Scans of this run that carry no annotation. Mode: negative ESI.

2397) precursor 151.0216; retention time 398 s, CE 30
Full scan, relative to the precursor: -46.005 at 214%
strong (>30%): 105.0158
medium (5-30%): 52.0180 80.0574 89.0034 92.9275 104.0196 106.9562 130.9924
weak (<5%): 51.0534

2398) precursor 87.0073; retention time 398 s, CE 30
strong (>30%): 51.0545 72.9402 80.0717 87.0075

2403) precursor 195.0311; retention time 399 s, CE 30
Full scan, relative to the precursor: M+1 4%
strong (>30%): 130.9909 160.8402
medium (5-30%): 61.0087 89.0035 92.9276 116.9981 165.0540 190.9990 193.0153 195.0301
weak (<5%): 74.0233 148.9840 151.0386 154.9915 164.8350 165.8919 174.9973 192.0196

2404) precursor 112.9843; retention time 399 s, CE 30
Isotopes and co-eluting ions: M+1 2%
strong (>30%): 68.9942
weak (<5%): 69.9976 112.9851

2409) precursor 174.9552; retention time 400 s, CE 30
strong (>30%): 146.9609
medium (5-30%): 101.0036 118.9647 174.9554
weak (<5%): 55.0663 72.0973 100.0068 117.0618 130.9426 146.0259 147.9630 154.9915 160.9758

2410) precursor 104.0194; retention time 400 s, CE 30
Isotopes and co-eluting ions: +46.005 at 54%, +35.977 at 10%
strong (>30%): 53.3542

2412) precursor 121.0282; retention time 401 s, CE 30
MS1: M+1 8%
strong (>30%): 121.0282
medium (5-30%): 70.7265
weak (<5%): 51.7539 89.4422 97.7226

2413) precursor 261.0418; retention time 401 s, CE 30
strong (>30%): 130.0167 131.0123
medium (5-30%): 74.0234 129.0199 217.0327 218.0310 243.0313 244.0261 261.0438
weak (<5%): 192.0650 216.0385 219.0268 242.0348

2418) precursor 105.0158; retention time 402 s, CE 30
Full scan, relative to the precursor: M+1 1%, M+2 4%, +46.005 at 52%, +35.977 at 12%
strong (>30%): 52.7611 73.7763 96.9620 103.5093 105.0179

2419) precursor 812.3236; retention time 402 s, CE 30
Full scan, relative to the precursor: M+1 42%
strong (>30%): 114.0182 127.0494 167.0449 184.0727 347.1373 404.1585 405.1932 459.2047 622.2656 680.2697 697.2941 794.3054 812.3130
medium (5-30%): 57.0243 59.9977 72.9431 166.0622 189.8872 202.0498 244.1269 256.1101 273.0905 274.1207 290.1129 402.1775 422.1717 511.2278 538.4625 636.2789 679.2779 727.1598 795.3256

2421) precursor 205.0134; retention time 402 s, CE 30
strong (>30%): 158.0109 159.0084
medium (5-30%): 130.0154 131.0124
weak (<5%): 71.8829 92.0995 99.9234 101.0036 103.9190 111.8610 113.0019 120.9889 125.8718 141.8144 157.8621 160.8403 161.0223 161.8492 164.9957 174.0221 175.0193 176.9703 205.0131

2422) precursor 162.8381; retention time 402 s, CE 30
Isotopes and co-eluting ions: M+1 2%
strong (>30%): 162.8380
medium (5-30%): 118.9917
weak (<5%): 72.9420 78.9627 91.0539 92.0493 92.9947 103.0186 133.0425 142.9910

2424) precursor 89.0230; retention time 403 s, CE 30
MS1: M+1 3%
strong (>30%): 89.0233
weak (<5%): 59.0125 60.9920 71.0123

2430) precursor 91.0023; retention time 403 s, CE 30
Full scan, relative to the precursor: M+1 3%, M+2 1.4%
strong (>30%): 51.1914 61.5795 71.2621 72.0892 77.3293 77.6931 79.1601 83.4247 84.7262

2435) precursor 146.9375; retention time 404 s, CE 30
strong (>30%): 51.4407 60.3052 60.4129 71.3415 83.6637 102.9482 112.9917 115.7089 130.0800

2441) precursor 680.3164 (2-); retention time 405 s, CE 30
strong (>30%): 153.0661 309.1694 567.2906 567.7921
medium (5-30%): 120.0103 128.0344 144.7043 210.0865 231.0549 257.1630 267.1080 292.1389 335.9673 366.1932 370.2478 387.1444 410.1744 495.2336 524.7568 525.2589 552.2687 558.7760 568.2922 573.7930 581.3500 582.2951 582.7885 589.3015 589.8038 604.3043 621.3391 638.3543 651.3382 807.3962 1135.5745 1344.2765

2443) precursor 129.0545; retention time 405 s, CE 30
strong (>30%): 51.6365 71.5253

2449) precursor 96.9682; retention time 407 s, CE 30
strong (>30%): 78.9574
medium (5-30%): 79.9556
weak (<5%): 56.8979

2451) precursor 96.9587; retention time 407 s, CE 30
strong (>30%): 78.9574 96.9584
weak (<5%): 74.0735 79.9558

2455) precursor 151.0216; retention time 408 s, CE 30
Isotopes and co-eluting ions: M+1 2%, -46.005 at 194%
strong (>30%): 105.0157
medium (5-30%): 71.0952 83.0164 104.0196 107.0483 122.9501 130.9924
weak (<5%): 62.0344 79.0946

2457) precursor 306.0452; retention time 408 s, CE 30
strong (>30%): 174.0242 175.0191 288.0327
medium (5-30%): 62.0524 72.9420 130.0870 131.0123 173.0269 219.0268 227.1411 244.0256 245.0230 262.0386 263.0352 287.0395 289.0286

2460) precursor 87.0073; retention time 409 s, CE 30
strong (>30%): 87.0075
medium (5-30%): 61.8512 71.0759 83.5122

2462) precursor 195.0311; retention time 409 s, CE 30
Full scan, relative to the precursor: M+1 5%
strong (>30%): 130.9910 160.8403
medium (5-30%): 61.0087 89.0034 92.9275 116.9981 148.9823 151.0386 154.9933 165.8919 174.9995 190.9990 193.0153 195.0301
weak (<5%): 98.9752 192.8679

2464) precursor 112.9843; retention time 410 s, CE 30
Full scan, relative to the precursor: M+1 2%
strong (>30%): 68.9943
weak (<5%): 71.4307 112.9840

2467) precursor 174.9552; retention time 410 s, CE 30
strong (>30%): 146.9607
medium (5-30%): 101.0032 118.9647 174.9554
weak (<5%): 100.0077 147.9630 154.9915 160.9758

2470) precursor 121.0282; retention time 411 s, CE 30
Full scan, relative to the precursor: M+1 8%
strong (>30%): 121.0280
medium (5-30%): 72.0956
weak (<5%): 93.9245 118.0312 118.9069

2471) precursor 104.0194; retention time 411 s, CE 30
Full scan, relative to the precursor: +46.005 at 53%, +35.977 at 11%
strong (>30%): 50.0324 72.9242 74.0119

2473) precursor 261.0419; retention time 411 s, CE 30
strong (>30%): 130.0165 131.0122
medium (5-30%): 129.0198 217.0357 218.0310 243.0305 244.0289 261.0433
weak (<5%): 128.0234 216.0385 219.0261

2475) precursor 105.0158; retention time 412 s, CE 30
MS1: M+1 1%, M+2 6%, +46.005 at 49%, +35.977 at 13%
strong (>30%): 70.9317 85.5834 105.0179

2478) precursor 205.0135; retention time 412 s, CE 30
strong (>30%): 158.0107 159.0082
medium (5-30%): 130.0166 131.0122
weak (<5%): 63.9024 115.0904 115.9193 116.9945 120.9889 129.0198 140.9962 149.0220 157.8621 160.9506 161.8492 164.9957 174.0243 175.0193 185.0024 205.0103

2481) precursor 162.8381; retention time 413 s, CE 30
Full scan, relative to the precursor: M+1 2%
strong (>30%): 162.8380
medium (5-30%): 118.9917 142.9926
weak (<5%): 72.9420 92.9938 103.0196 127.9053 133.0294

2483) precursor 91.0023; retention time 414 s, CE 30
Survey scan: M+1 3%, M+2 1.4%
strong (>30%): 51.1473 52.2365 58.6465 62.1927 63.0391 71.7715

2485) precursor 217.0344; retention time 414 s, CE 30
strong (>30%): 217.0358
medium (5-30%): 86.0085 188.0908
weak (<5%): 87.0051 112.9837 130.0166 133.0090 159.8580 165.9953 172.1067 197.0032

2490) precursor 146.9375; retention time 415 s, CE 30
strong (>30%): 51.1248 55.0043 56.4551 71.3403 98.7644 102.9472 137.0963

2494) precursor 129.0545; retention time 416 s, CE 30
strong (>30%): 69.7340
medium (5-30%): 68.8038 71.6667 81.9056

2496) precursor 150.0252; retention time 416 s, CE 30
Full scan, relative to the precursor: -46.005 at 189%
strong (>30%): 104.0196 105.0159
medium (5-30%): 58.9931 130.0152 130.9924

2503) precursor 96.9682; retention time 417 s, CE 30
strong (>30%): 78.9574
weak (<5%): 72.3050 79.9556

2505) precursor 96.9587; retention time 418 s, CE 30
strong (>30%): 78.9574 96.9584
weak (<5%): 72.3062 79.9556

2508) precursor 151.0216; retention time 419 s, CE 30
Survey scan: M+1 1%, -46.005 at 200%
strong (>30%): 105.0159
medium (5-30%): 70.8853 104.0196 130.9910

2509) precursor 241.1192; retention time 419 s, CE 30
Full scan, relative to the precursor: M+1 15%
strong (>30%): 197.1290 241.1201
medium (5-30%): 82.0281 137.0004 141.1026 157.0077 177.0127 220.9830
weak (<5%): 59.0125 78.9574 126.0918 130.9909 153.0911 171.1279 180.9922 198.1305

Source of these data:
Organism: Homo sapiens
Acquired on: Agilent 6545 QTOF
Preparation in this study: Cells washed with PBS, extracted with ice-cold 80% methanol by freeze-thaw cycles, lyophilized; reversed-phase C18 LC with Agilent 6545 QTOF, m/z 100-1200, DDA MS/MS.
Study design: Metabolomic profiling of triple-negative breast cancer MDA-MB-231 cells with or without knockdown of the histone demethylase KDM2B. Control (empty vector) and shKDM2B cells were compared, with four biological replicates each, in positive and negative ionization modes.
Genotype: KDM2B knockdown (shKDM2B)
Strain: MDA-MB-231
Material: breast cancer cells
Extract: 80% methanol
Title: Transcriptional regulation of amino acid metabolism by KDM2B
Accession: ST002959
